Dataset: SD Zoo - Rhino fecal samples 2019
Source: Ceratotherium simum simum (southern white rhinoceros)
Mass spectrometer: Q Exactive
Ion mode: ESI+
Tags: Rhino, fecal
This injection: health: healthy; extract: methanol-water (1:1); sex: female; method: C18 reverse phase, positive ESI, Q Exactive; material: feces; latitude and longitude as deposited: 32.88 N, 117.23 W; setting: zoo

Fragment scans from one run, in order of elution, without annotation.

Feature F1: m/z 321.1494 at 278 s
STRONG: 290.149 321.149 | MEDIUM: 258.158 | WEAK: 52.915 59.027 59.940 107.956 202.100 291.153

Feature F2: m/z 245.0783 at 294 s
STRONG: 245.078 | MEDIUM: 52.829 53.536 | WEAK: 52.151 56.355 63.482 65.235 91.691

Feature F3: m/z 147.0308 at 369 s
STRONG: 124.015 | MEDIUM: 123.964 142.025 | WEAK: 64.928 78.997 97.008 102.989 105.954 119.086 122.019 123.022 130.029 147.031

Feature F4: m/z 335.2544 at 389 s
STRONG: 335.256 | MEDIUM: 86.960 224.151 249.224 332.847

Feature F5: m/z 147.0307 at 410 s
STRONG: 124.015 | MEDIUM: 123.964 142.025 | WEAK: 56.965 64.928 91.054 97.008 102.989 105.954 119.049 119.086 122.019 125.018 130.029 147.031

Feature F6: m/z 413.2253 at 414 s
STRONG: 345.238 | MEDIUM: 123.041 | WEAK: 63.885

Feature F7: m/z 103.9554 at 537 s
STRONG: 62.929 | MEDIUM: 58.066 | WEAK: 74.990

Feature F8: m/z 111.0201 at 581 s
STRONG: 55.055 63.030 69.045 83.061 84.056 88.004 93.045 93.070

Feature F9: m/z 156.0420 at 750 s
STRONG: 72.937 113.964 131.974 156.042 | MEDIUM: 73.938 74.097 90.948 114.965 130.063 | WEAK: 74.938 83.054 91.948 112.051 115.964 132.959 132.976 144.966
